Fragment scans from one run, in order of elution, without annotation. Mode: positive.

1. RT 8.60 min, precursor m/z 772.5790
m/e & height \\
184.072 & 676 \\
185.078 & 126 \\
195.003 & 132 \\
197.073 & 82 \\
209.187 & 81 \\
239.240 & 90 \\
257.143 & 87 \\
261.258 & 85 \\
289.172 & 91 \\
328.240 & 86 \\
429.284 & 94 \\
454.845 & 80 \\
514.363 & 87 \\
515.279 & 81 \\
577.512 & 186 \\
600.498 & 94 \\
603.554 & 185 \\
604.555 & 115 \\
629.472 & 125 \\
631.565 & 1000 \\
632.564 & 476 \\
633.574 & 156 \\
685.502 & 195 \\
686.484 & 83 \\
688.527 & 84 \\
754.552 & 262 \\
755.568 & 157 \\
756.565 & 109 \\

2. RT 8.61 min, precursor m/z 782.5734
m/e & height \\
184.074 & 1000 \\
185.074 & 270 \\
236.153 & 228 \\
267.156 & 223 \\
378.191 & 168 \\
454.354 & 305 \\
456.365 & 167 \\
472.372 & 375 \\
474.377 & 335 \\
475.381 & 222 \\
522.488 & 187 \\
522.520 & 360 \\
545.360 & 240 \\
589.515 & 206 \\
591.536 & 209 \\
629.489 & 184 \\
694.489 & 260 \\
696.506 & 170 \\
730.567 & 181 \\
748.580 & 792 \\
749.573 & 241 \\
749.611 & 256 \\
752.613 & 173 \\
762.561 & 223 \\
764.565 & 515 \\
766.595 & 302 \\
767.588 & 240 \\
780.582 & 475 \\

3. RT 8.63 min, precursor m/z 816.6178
m/e & height \\
184.073 & 872 \\
186.077 & 132 \\
236.146 & 248 \\
474.378 & 691 \\
497.312 & 149 \\
505.307 & 127 \\
528.392 & 260 \\
628.478 & 811 \\
629.488 & 153 \\
666.496 & 148 \\
727.512 & 469 \\
728.528 & 1000 \\
729.522 & 496 \\
730.499 & 227 \\
731.487 & 163 \\
748.566 & 216 \\
750.582 & 130 \\
755.512 & 130 \\
762.497 & 241 \\
766.577 & 275 \\
768.608 & 144 \\
784.588 & 292 \\
785.594 & 140 \\
813.524 & 503 \\
813.629 & 188 \\
814.549 & 176 \\
814.599 & 455 \\
816.613 & 937 \\

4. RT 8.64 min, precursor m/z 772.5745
m/e & height \\
184.073 & 1000 \\
185.082 & 88 \\
195.005 & 189 \\
249.171 & 75 \\
259.207 & 198 \\
261.252 & 97 \\
318.241 & 76 \\
337.274 & 195 \\
467.376 & 88 \\
495.346 & 111 \\
529.351 & 88 \\
571.357 & 75 \\
577.520 & 137 \\
578.519 & 81 \\
579.540 & 78 \\
597.484 & 151 \\
598.490 & 154 \\
631.566 & 838 \\
632.564 & 828 \\
633.573 & 174 \\
685.506 & 299 \\
685.545 & 125 \\
686.508 & 106 \\
687.496 & 85 \\
714.508 & 85 \\
754.576 & 142 \\
755.560 & 87 \\
770.579 & 89 \\

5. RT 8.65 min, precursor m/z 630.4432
m/e & height \\
202.142 & 200 \\
215.115 & 180 \\
221.132 & 176 \\
259.214 & 320 \\
263.245 & 182 \\
283.188 & 167 \\
324.279 & 233 \\
356.058 & 244 \\
377.196 & 187 \\
379.193 & 269 \\
382.223 & 311 \\
389.246 & 242 \\
391.252 & 178 \\
411.350 & 193 \\
421.270 & 211 \\
447.293 & 378 \\
448.242 & 169 \\
448.295 & 247 \\
474.380 & 260 \\
505.342 & 256 \\
506.340 & 211 \\
517.320 & 184 \\
523.376 & 251 \\
533.422 & 176 \\
564.374 & 224 \\
621.428 & 320 \\
627.414 & 202 \\
628.471 & 1000 \\

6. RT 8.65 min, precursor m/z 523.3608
m/e & height \\
189.166 & 68 \\
190.122 & 130 \\
215.956 & 59 \\
218.121 & 100 \\
219.128 & 69 \\
236.124 & 125 \\
237.157 & 58 \\
262.108 & 73 \\
273.221 & 64 \\
289.165 & 70 \\
310.279 & 55 \\
315.271 & 79 \\
332.057 & 62 \\
356.256 & 52 \\
373.287 & 62 \\
381.299 & 52 \\
411.219 & 65 \\
414.148 & 59 \\
423.304 & 93 \\
449.306 & 65 \\
465.057 & 59 \\
494.450 & 73 \\
496.841 & 53 \\
506.378 & 79 \\
509.399 & 52 \\
521.329 & 162 \\
521.495 & 55 \\
523.357 & 1000 \\

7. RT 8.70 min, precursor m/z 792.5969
m/e & height \\
184.072 & 372 \\
246.090 & 81 \\
331.164 & 76 \\
390.253 & 122 \\
480.375 & 76 \\
494.347 & 126 \\
498.379 & 570 \\
499.387 & 213 \\
510.348 & 91 \\
512.355 & 146 \\
513.360 & 76 \\
603.531 & 106 \\
610.448 & 105 \\
652.478 & 532 \\
653.477 & 223 \\
666.493 & 88 \\
692.511 & 232 \\
693.520 & 123 \\
702.504 & 109 \\
730.473 & 80 \\
756.581 & 321 \\
757.576 & 200 \\
774.588 & 1000 \\
775.588 & 573 \\
776.593 & 167 \\
789.581 & 138 \\
790.575 & 123 \\
792.597 & 660 \\

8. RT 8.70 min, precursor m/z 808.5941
m/e & height \\
184.074 & 453 \\
236.154 & 173 \\
274.164 & 152 \\
372.238 & 147 \\
428.264 & 160 \\
498.375 & 188 \\
528.355 & 135 \\
577.517 & 145 \\
580.420 & 166 \\
601.508 & 125 \\
627.460 & 184 \\
652.466 & 290 \\
690.502 & 221 \\
691.499 & 244 \\
708.495 & 122 \\
718.488 & 152 \\
719.514 & 157 \\
720.504 & 1000 \\
721.506 & 352 \\
722.512 & 261 \\
748.485 & 148 \\
756.585 & 201 \\
774.585 & 284 \\
775.583 & 232 \\
790.587 & 225 \\
805.603 & 226 \\
806.590 & 203 \\
808.590 & 270 \\

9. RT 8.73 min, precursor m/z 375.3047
m/e & height \\
181.098 & 220 \\
182.110 & 131 \\
193.100 & 213 \\
197.139 & 134 \\
201.164 & 127 \\
208.119 & 111 \\
209.141 & 114 \\
210.136 & 156 \\
211.147 & 271 \\
221.135 & 226 \\
222.136 & 115 \\
223.151 & 190 \\
231.108 & 121 \\
234.138 & 118 \\
235.147 & 369 \\
236.156 & 199 \\
236.224 & 161 \\
237.155 & 166 \\
238.998 & 112 \\
249.165 & 402 \\
250.169 & 572 \\
251.173 & 431 \\
262.168 & 108 \\
264.188 & 97 \\
277.197 & 104 \\
310.151 & 118 \\
373.194 & 111 \\
375.301 & 1000 \\

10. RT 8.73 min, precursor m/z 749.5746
m/e & height \\
236.151 & 27 \\
450.321 & 32 \\
468.329 & 125 \\
469.336 & 42 \\
470.346 & 135 \\
471.345 & 25 \\
474.375 & 33 \\
496.359 & 96 \\
497.363 & 47 \\
498.377 & 76 \\
499.382 & 29 \\
563.503 & 38 \\
575.500 & 40 \\
577.518 & 29 \\
579.527 & 22 \\
604.535 & 52 \\
605.539 & 47 \\
730.562 & 1000 \\
731.563 & 496 \\
732.564 & 105 \\
733.564 & 29 \\

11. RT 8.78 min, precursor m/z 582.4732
m/e & height \\
185.177 & 44 \\
191.105 & 60 \\
235.143 & 53 \\
249.082 & 66 \\
275.128 & 40 \\
286.180 & 67 \\
295.090 & 54 \\
311.291 & 307 \\
312.295 & 62 \\
328.323 & 76 \\
368.354 & 1000 \\
369.356 & 366 \\
372.163 & 52 \\
391.253 & 44 \\
392.287 & 77 \\
394.343 & 49 \\
394.383 & 73 \\
397.254 & 49 \\
438.332 & 51 \\
450.426 & 53 \\
453.327 & 46 \\
472.237 & 42 \\
509.266 & 49 \\
515.833 & 70 \\
535.374 & 46 \\
540.298 & 49 \\
564.291 & 44 \\
582.474 & 150 \\

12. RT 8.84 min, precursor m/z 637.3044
m/e & height \\
174.135 & 30 \\
205.090 & 29 \\
241.107 & 43 \\
261.000 & 49 \\
272.161 & 21 \\
273.137 & 21 \\
274.117 & 24 \\
337.021 & 153 \\
338.026 & 27 \\
355.030 & 26 \\
362.261 & 22 \\
363.168 & 48 \\
367.105 & 28 \\
377.317 & 20 \\
393.086 & 339 \\
394.094 & 91 \\
413.047 & 31 \\
449.149 & 42 \\
451.225 & 21 \\
469.114 & 42 \\
495.371 & 29 \\
525.178 & 48 \\
576.412 & 21 \\
581.245 & 78 \\
582.234 & 21 \\
618.445 & 22 \\
635.415 & 29 \\
637.306 & 1000 \\

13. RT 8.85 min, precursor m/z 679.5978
m/e & height \\
275.118 & 178 \\
347.303 & 295 \\
349.281 & 202 \\
365.314 & 473 \\
366.293 & 373 \\
366.324 & 310 \\
379.328 & 306 \\
380.316 & 231 \\
383.336 & 363 \\
385.299 & 415 \\
393.095 & 187 \\
397.341 & 312 \\
401.337 & 196 \\
504.255 & 183 \\
529.595 & 189 \\
537.487 & 1000 \\
538.486 & 385 \\
563.498 & 363 \\
564.558 & 191 \\
597.953 & 279 \\
637.306 & 816 \\
638.310 & 371 \\
659.288 & 760 \\
660.294 & 240 \\
676.409 & 251 \\
677.307 & 251 \\
677.461 & 462 \\
679.598 & 229 \\

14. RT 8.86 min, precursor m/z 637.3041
m/e & height \\
184.074 & 152 \\
201.161 & 138 \\
217.083 & 130 \\
235.091 & 162 \\
240.162 & 131 \\
267.118 & 122 \\
269.169 & 206 \\
272.165 & 133 \\
297.258 & 152 \\
313.222 & 123 \\
337.022 & 358 \\
373.295 & 118 \\
389.293 & 141 \\
393.083 & 640 \\
394.083 & 292 \\
408.275 & 146 \\
435.224 & 151 \\
435.277 & 118 \\
442.278 & 152 \\
487.743 & 143 \\
491.339 & 123 \\
525.176 & 248 \\
534.318 & 131 \\
576.394 & 147 \\
581.239 & 601 \\
635.404 & 173 \\
635.493 & 199 \\
637.311 & 1000 \\

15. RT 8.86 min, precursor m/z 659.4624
m/e & height \\
229.146 & 299 \\
233.180 & 240 \\
294.148 & 257 \\
314.195 & 224 \\
315.269 & 276 \\
349.260 & 266 \\
371.188 & 237 \\
372.222 & 273 \\
389.258 & 620 \\
439.246 & 322 \\
443.350 & 253 \\
447.297 & 341 \\
488.302 & 237 \\
488.335 & 283 \\
505.333 & 789 \\
506.333 & 270 \\
549.517 & 474 \\
563.379 & 714 \\
563.498 & 1000 \\
564.371 & 581 \\
564.504 & 536 \\
603.392 & 231 \\
620.406 & 276 \\
621.410 & 744 \\
622.408 & 422 \\
643.354 & 237 \\
656.366 & 279 \\
657.400 & 286 \\

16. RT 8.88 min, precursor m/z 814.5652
m/e & height \\
184.072 & 1000 \\
186.990 & 59 \\
289.136 & 65 \\
338.160 & 60 \\
469.258 & 58 \\
474.384 & 95 \\
499.378 & 91 \\
502.348 & 73 \\
538.395 & 80 \\
577.516 & 81 \\
613.444 & 69 \\
628.495 & 61 \\
635.458 & 58 \\
667.505 & 81 \\
696.522 & 75 \\
725.491 & 161 \\
727.505 & 493 \\
728.528 & 229 \\
729.530 & 60 \\
749.575 & 112 \\
750.594 & 100 \\
756.522 & 58 \\
759.486 & 62 \\
779.624 & 77 \\
785.571 & 66 \\
786.612 & 72 \\
795.578 & 81 \\
812.598 & 213 \\

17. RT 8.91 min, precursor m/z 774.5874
m/e & height \\
184.073 & 126 \\
195.001 & 75 \\
279.269 & 57 \\
341.300 & 41 \\
409.180 & 80 \\
455.138 & 82 \\
492.348 & 36 \\
496.367 & 187 \\
497.373 & 59 \\
498.379 & 46 \\
603.529 & 63 \\
631.563 & 582 \\
632.565 & 146 \\
633.585 & 67 \\
661.299 & 97 \\
662.303 & 54 \\
685.508 & 51 \\
686.499 & 42 \\
754.560 & 51 \\
755.551 & 38 \\
756.577 & 1000 \\
757.582 & 375 \\
758.582 & 116 \\
759.586 & 40 \\
771.450 & 37 \\
771.582 & 37 \\
772.483 & 42 \\
774.596 & 72 \\

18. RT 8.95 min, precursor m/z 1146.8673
m/e & height \\
294.279 & 22 \\
575.495 & 24 \\
577.518 & 1000 \\
578.521 & 380 \\
579.527 & 132 \\
718.539 & 75 \\
719.540 & 50 \\

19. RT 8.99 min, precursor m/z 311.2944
m/e & height \\
256.262 & 1000 \\
256.664 & 111 \\

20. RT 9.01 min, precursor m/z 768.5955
m/e & height \\
184.071 & 265 \\
236.148 & 138 \\
353.313 & 153 \\
474.377 & 768 \\
475.386 & 246 \\
510.483 & 146 \\
511.490 & 118 \\
512.362 & 166 \\
577.518 & 313 \\
578.520 & 125 \\
579.521 & 135 \\
603.530 & 172 \\
604.534 & 125 \\
628.486 & 299 \\
629.483 & 136 \\
631.564 & 962 \\
723.483 & 138 \\
732.579 & 442 \\
748.566 & 244 \\
749.581 & 209 \\
750.589 & 1000 \\
751.588 & 464 \\
764.574 & 128 \\
765.476 & 128 \\
765.539 & 193 \\
765.573 & 344 \\
766.557 & 329 \\
768.589 & 378 \\

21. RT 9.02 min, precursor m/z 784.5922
m/e & height \\
184.073 & 1000 \\
195.001 & 46 \\
236.147 & 54 \\
260.151 & 47 \\
428.261 & 50 \\
456.372 & 66 \\
457.383 & 86 \\
474.385 & 266 \\
475.383 & 203 \\
522.513 & 48 \\
528.388 & 107 \\
591.448 & 50 \\
598.467 & 52 \\
628.479 & 144 \\
666.483 & 67 \\
668.509 & 51 \\
678.498 & 117 \\
684.518 & 97 \\
696.504 & 579 \\
697.509 & 328 \\
750.585 & 315 \\
751.598 & 110 \\
752.612 & 91 \\
764.564 & 159 \\
766.597 & 92 \\
767.576 & 56 \\
782.569 & 145 \\
784.589 & 245 \\

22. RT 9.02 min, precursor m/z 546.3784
m/e & height \\
177.085 & 49 \\
179.069 & 36 \\
185.082 & 95 \\
195.097 & 35 \\
201.094 & 38 \\
209.120 & 37 \\
215.186 & 35 \\
223.091 & 39 \\
227.124 & 34 \\
241.072 & 38 \\
259.200 & 36 \\
265.068 & 39 \\
269.107 & 35 \\
333.195 & 45 \\
358.175 & 41 \\
376.177 & 53 \\
377.192 & 118 \\
405.034 & 35 \\
432.233 & 62 \\
433.233 & 87 \\
434.246 & 255 \\
435.251 & 137 \\
437.219 & 48 \\
444.259 & 37 \\
489.314 & 59 \\
490.309 & 35 \\
544.361 & 182 \\
546.375 & 1000 \\

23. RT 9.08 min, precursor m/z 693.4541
m/e & height \\
211.096 & 28 \\
227.131 & 25 \\
239.230 & 26 \\
313.270 & 26 \\
377.311 & 43 \\
378.307 & 18 \\
389.252 & 23 \\
395.320 & 29 \\
437.212 & 115 \\
438.210 & 23 \\
447.287 & 21 \\
484.366 & 21 \\
505.350 & 139 \\
506.352 & 32 \\
507.355 & 23 \\
521.339 & 17 \\
549.484 & 148 \\
550.491 & 69 \\
551.502 & 104 \\
552.505 & 33 \\
575.511 & 21 \\
605.416 & 24 \\
689.509 & 18 \\
690.504 & 27 \\
691.307 & 34 \\
691.449 & 67 \\
691.506 & 273 \\
693.453 & 1000 \\

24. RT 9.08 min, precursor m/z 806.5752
m/e & height \\
184.072 & 158 \\
282.142 & 118 \\
305.143 & 77 \\
366.223 & 77 \\
463.311 & 87 \\
478.345 & 96 \\
494.329 & 71 \\
550.370 & 101 \\
569.363 & 117 \\
575.402 & 75 \\
576.387 & 89 \\
601.402 & 90 \\
621.502 & 74 \\
631.426 & 350 \\
632.421 & 74 \\
633.432 & 73 \\
659.410 & 71 \\
701.495 & 174 \\
703.512 & 84 \\
718.484 & 478 \\
719.509 & 1000 \\
720.507 & 567 \\
748.498 & 81 \\
772.569 & 88 \\
790.567 & 74 \\
803.596 & 184 \\
804.497 & 154 \\
806.587 & 457 \\

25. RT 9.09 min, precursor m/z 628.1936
m/e & height \\
223.063 & 260 \\
225.043 & 134 \\
227.028 & 68 \\
248.129 & 76 \\
266.138 & 172 \\
266.998 & 112 \\
267.995 & 67 \\
268.980 & 142 \\
281.050 & 166 \\
282.053 & 91 \\
285.008 & 455 \\
286.010 & 60 \\
287.007 & 116 \\
293.173 & 67 \\
299.062 & 305 \\
300.074 & 148 \\
301.057 & 88 \\
303.019 & 90 \\
341.010 & 52 \\
342.017 & 54 \\
355.069 & 1000 \\
356.072 & 290 \\
357.065 & 283 \\
359.026 & 229 \\
360.030 & 94 \\
371.096 & 71 \\
373.091 & 55 \\
463.297 & 154 \\

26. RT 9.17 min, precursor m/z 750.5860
m/e & height \\
184.069 & 49 \\
236.149 & 62 \\
257.225 & 40 \\
314.278 & 26 \\
325.270 & 31 \\
470.350 & 48 \\
472.360 & 85 \\
474.380 & 88 \\
475.388 & 45 \\
478.348 & 34 \\
480.360 & 31 \\
496.368 & 57 \\
497.369 & 27 \\
498.374 & 50 \\
514.375 & 28 \\
563.498 & 96 \\
577.523 & 105 \\
578.517 & 36 \\
579.527 & 37 \\
591.535 & 31 \\
605.538 & 31 \\
732.577 & 1000 \\
733.580 & 439 \\
734.588 & 201 \\
736.615 & 26 \\
747.566 & 29 \\
748.569 & 31 \\
750.595 & 45 \\

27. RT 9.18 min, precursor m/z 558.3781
m/e & height \\
190.121 & 123 \\
197.081 & 632 \\
198.078 & 111 \\
206.119 & 143 \\
207.095 & 66 \\
208.132 & 64 \\
222.082 & 94 \\
234.108 & 161 \\
236.128 & 209 \\
241.195 & 64 \\
254.137 & 128 \\
255.132 & 86 \\
274.112 & 70 \\
281.096 & 64 \\
290.142 & 137 \\
303.151 & 92 \\
334.125 & 221 \\
385.219 & 116 \\
388.259 & 75 \\
446.254 & 906 \\
447.251 & 301 \\
448.263 & 189 \\
498.354 & 68 \\
499.352 & 77 \\
500.374 & 361 \\
501.362 & 78 \\
556.557 & 82 \\
558.379 & 1000 \\

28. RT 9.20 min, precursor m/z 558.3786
m/e & height \\
179.067 & 126 \\
179.091 & 48 \\
190.123 & 202 \\
191.120 & 105 \\
197.080 & 561 \\
208.135 & 152 \\
218.117 & 217 \\
234.116 & 70 \\
236.126 & 323 \\
237.131 & 66 \\
254.138 & 252 \\
276.119 & 121 \\
305.170 & 153 \\
334.124 & 129 \\
388.245 & 521 \\
389.242 & 125 \\
389.274 & 55 \\
446.247 & 559 \\
447.252 & 235 \\
448.267 & 298 \\
449.287 & 59 \\
498.337 & 51 \\
499.362 & 54 \\
500.373 & 1000 \\
501.369 & 334 \\
502.313 & 58 \\
536.362 & 51 \\
558.373 & 379 \\

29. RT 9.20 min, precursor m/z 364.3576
m/e & height \\
185.168 & 97 \\
193.196 & 223 \\
205.186 & 103 \\
234.011 & 77 \\
241.273 & 124 \\
242.103 & 112 \\
243.103 & 97 \\
244.168 & 77 \\
247.239 & 206 \\
253.120 & 60 \\
265.250 & 142 \\
277.135 & 129 \\
282.277 & 306 \\
284.298 & 232 \\
362.368 & 133 \\
364.360 & 1000 \\

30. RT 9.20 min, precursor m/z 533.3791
m/e & height \\
179.113 & 97 \\
195.101 & 228 \\
208.152 & 122 \\
209.115 & 103 \\
219.192 & 82 \\
220.883 & 58 \\
231.170 & 66 \\
243.098 & 63 \\
251.127 & 122 \\
270.316 & 43 \\
290.217 & 79 \\
291.074 & 48 \\
295.246 & 44 \\
296.109 & 113 \\
300.250 & 99 \\
302.139 & 65 \\
338.349 & 88 \\
339.274 & 57 \\
342.718 & 65 \\
344.162 & 78 \\
371.298 & 58 \\
373.313 & 120 \\
393.736 & 80 \\
394.403 & 45 \\
431.355 & 82 \\
490.424 & 68 \\
531.393 & 61 \\
533.380 & 1000 \\

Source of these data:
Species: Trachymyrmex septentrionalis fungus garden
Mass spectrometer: maXis
Study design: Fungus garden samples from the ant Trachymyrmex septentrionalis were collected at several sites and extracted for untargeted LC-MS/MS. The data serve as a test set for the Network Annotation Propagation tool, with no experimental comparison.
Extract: dichloromethane/methanol
Material: fungus garden
Method: C18 reversed phase, ESI, maXis Q-TOF
Title: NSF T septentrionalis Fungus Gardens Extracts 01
